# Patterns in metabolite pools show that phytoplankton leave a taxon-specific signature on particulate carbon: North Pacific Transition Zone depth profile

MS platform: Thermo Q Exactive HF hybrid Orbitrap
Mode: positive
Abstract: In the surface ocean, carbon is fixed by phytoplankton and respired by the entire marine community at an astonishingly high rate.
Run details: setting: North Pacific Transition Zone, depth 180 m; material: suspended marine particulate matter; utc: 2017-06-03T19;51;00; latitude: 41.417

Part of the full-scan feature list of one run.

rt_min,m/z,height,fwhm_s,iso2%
4.26,271.166,2.5e4,8,-
4.27,249.135,2.5e4,18,-
4.27,113.035,2.4e4,7,-
4.29,161.071,3.5e4,28,-
4.29,160.133,2.7e4,16,-
4.29,308.197,2.5e4,17,-
4.30,397.912,1.6e5,84,-
4.30,177.132,8.8e4,18,-
4.30,149.931,4.4e4,81,-
4.30,616.223,3.6e4,17,-
4.30,311.020,3.5e4,27,-
4.30,225.123,3.1e4,15,-
4.30,111.075,3.0e4,80,-
4.30,561.701,2.9e4,8,-
4.30,227.531,2.7e4,5,-
4.30,358.163,2.5e4,20,-
4.32,353.353,3.6e4,49,-
4.32,98.097,3.2e4,36,-
4.32,164.071,2.8e4,28,-
4.32,222.124,2.7e4,17,-
4.33,201.113,3.1e4,38,-
4.33,154.061,2.8e4,7,-
4.35,279.019,2.9e4,50,-
4.35,240.123,2.8e4,14,-
4.36,199.144,2.7e4,19,-
4.38,383.153,1.6e5,25,-
4.38,100.051,4.0e4,81,-
4.38,581.146,3.6e4,35,-
4.38,120.081,3.5e4,39,-
4.38,112.059,3.1e4,35,-
4.38,112.062,2.7e4,24,-
4.39,336.326,4.7e4,155,-
4.39,399.395,3.4e4,37,-
4.39,148.039,3.4e4,48,-
4.39,156.138,3.0e4,9,-
4.39,297.290,2.7e4,14,-
4.39,113.035,2.6e4,13,-
4.41,340.619,3.0e4,17,-
4.41,161.082,2.9e4,29,-
4.41,210.076,2.7e4,6,-
4.41,243.134,2.7e4,28,-
4.41,255.207,2.7e4,6,-
4.41,270.279,2.6e4,9,-
4.41,334.023,2.4e4,8,-
4.44,340.123,6.8e4,137,-
4.44,335.978,3.8e4,17,-
4.47,172.087,2.6e4,5,-
4.50,230.103,3.1e4,5,-
4.52,184.108,3.0e4,37,-
4.53,144.077,3.4e4,33,-
4.53,210.124,2.9e4,14,-
4.53,420.332,2.7e4,12,-
4.53,297.049,2.6e4,9,-
4.55,285.030,7.0e4,111,-
4.55,211.300,3.2e4,17,-
4.55,294.952,3.0e4,29,-
4.55,530.143,2.4e4,10,-
4.55,173.129,2.4e4,17,-
4.56,214.065,1.5e5,50,-
4.56,479.192,7.9e4,20,-
4.56,484.177,5.2e4,22,-
4.56,234.135,3.1e4,18,-
4.56,212.895,2.6e4,5,-
4.58,141.047,4.9e4,24,-
4.58,342.218,3.0e4,40,-
4.58,330.264,2.7e4,10,-
4.58,169.109,2.6e4,28,-
4.58,616.288,2.5e4,8,-
4.59,354.051,4.3e4,88,-
4.59,197.129,3.6e4,44,-
4.59,120.056,2.5e4,6,-
4.61,154.053,5.2e4,15,-
4.61,316.285,3.2e4,82,-
4.61,361.603,3.2e4,10,-
4.61,209.103,3.0e4,29,-
4.61,867.340,3.0e4,20,-
4.61,358.163,3.0e4,18,-
4.62,258.170,3.4e4,17,-
4.62,220.133,2.9e4,11,-
4.62,198.186,2.6e4,7,-
4.62,220.119,2.5e4,9,-
4.62,396.169,2.4e4,9,-
4.64,399.912,1.4e5,85,-
4.64,238.119,2.6e4,14,-
4.64,180.160,2.5e4,12,-
4.65,85.051,4.6e4,16,-
4.65,155.107,2.9e4,17,-
4.65,152.107,2.8e4,12,-
4.65,280.170,2.7e4,7,-
4.67,194.104,2.6e4,10,-
4.68,717.127,4.4e4,107,-
4.68,200.103,3.0e4,8,-
4.68,242.284,3.0e4,9,-
4.70,421.233,2.8e4,24,-
4.73,240.171,3.8e4,20,-
4.73,272.150,3.6e4,12,-
4.73,249.123,2.9e4,16,-
4.73,173.129,2.8e4,5,-
4.73,406.223,2.7e4,12,-
4.73,240.123,2.5e4,8,-
4.75,177.102,3.7e4,55,-
4.76,262.144,3.0e4,16,-
4.76,382.201,2.8e4,25,-
4.78,89.080,3.1e4,8,-
4.79,347.150,4.2e4,12,-
4.79,112.059,3.3e4,13,-
4.79,212.895,2.7e4,7,-
4.79,245.150,2.5e4,11,-
4.81,223.977,1.2e5,358,-
4.81,686.690,4.6e4,18,-
4.81,301.176,3.8e4,96,-
4.81,196.091,3.5e4,34,-
4.81,299.161,3.5e4,68,-
4.81,137.059,3.3e4,10,-
4.81,242.284,2.6e4,5,-
4.82,132.077,2.6e4,18,-
4.84,394.189,4.2e4,86,-
4.84,154.086,3.4e4,39,-
4.84,488.844,3.4e4,18,-
4.84,161.082,3.1e4,19,-
4.85,401.248,1.2e5,364,-
4.85,318.170,4.1e4,38,-
4.85,106.053,3.4e4,52,-
4.87,198.079,9.0e4,14,-
4.87,195.124,6.6e4,41,-
4.87,551.709,6.3e4,33,-
4.87,244.264,4.5e4,147,-
4.87,140.107,3.3e4,22,-
4.87,420.332,2.9e4,12,-
4.88,114.128,4.1e4,92,-
4.88,219.124,4.1e4,140,-
4.88,193.144,3.8e4,40,-
4.88,161.096,3.7e4,76,-
4.88,249.185,3.4e4,15,-
4.88,187.999,3.3e4,10,-
4.88,289.122,3.2e4,31,-
4.88,225.123,3.1e4,31,-
4.88,158.097,2.9e4,7,-
4.88,330.264,2.8e4,10,-
4.88,218.104,2.8e4,51,-
4.88,98.080,2.6e4,14,-
4.90,657.256,1.1e5,49,-
4.90,152.071,4.3e4,98,-
4.90,251.985,3.7e4,90,-
4.90,593.198,3.6e4,6,-
4.90,209.129,3.0e4,26,-
4.90,222.124,2.7e4,18,-
4.91,446.865,8.8e4,20,-
4.91,196.885,8.4e4,22,-
4.91,366.823,8.0e4,15,-
4.91,223.896,6.9e4,25,-
4.91,277.935,6.8e4,22,-
4.91,149.014,6.4e4,27,-
4.91,370.821,6.3e4,15,-
4.91,416.987,5.6e4,39,-
4.91,154.947,3.9e4,18,-
4.91,312.828,3.9e4,17,-
4.91,326.925,3.6e4,38,-
4.91,210.124,2.9e4,14,-
4.91,64.065,2.6e4,14,-
4.93,238.915,1.4e5,24,-
4.93,502.711,6.8e4,14,-
4.93,285.818,6.3e4,20,-
4.93,531.802,5.0e4,24,-
4.93,186.222,3.9e4,57,-
4.93,400.973,3.9e4,18,-
4.93,136.076,3.3e4,6,-
4.93,366.210,3.3e4,57,-
4.93,140.071,3.1e4,8,-
4.94,238.908,2.7e4,10,-
4.96,132.965,1.0e5,36,-
4.96,152.949,8.5e4,20,-
4.96,253.941,5.2e4,28,-
4.97,167.007,1.3e5,59,-
4.97,283.819,1.2e5,17,-
4.97,275.937,8.2e4,28,-
4.97,308.832,7.7e4,17,-
4.97,225.123,4.3e4,22,-
4.97,150.085,3.8e4,33,-
4.97,187.097,3.8e4,13,-
4.97,314.908,3.8e4,20,-
4.97,250.942,3.3e4,6,-
4.97,136.112,2.5e4,7,-
4.99,145.979,1.6e5,38,-
4.99,310.830,1.1e5,18,-
4.99,368.822,9.3e4,19,-
4.99,315.043,9.0e4,25,-
4.99,417.775,8.7e4,14,-
4.99,551.211,8.5e4,25,-
4.99,339.921,5.7e4,63,-
4.99,658.251,5.3e4,127,-
4.99,255.939,5.0e4,24,-
4.99,331.202,4.3e4,174,-
4.99,280.121,3.8e4,41,-
4.99,421.233,3.7e4,21,-
4.99,156.113,3.4e4,15,-
4.99,342.218,3.0e4,6,-
5.00,234.912,1.4e5,26,-
5.00,236.910,1.1e5,26,-
5.00,312.910,8.6e4,46,-
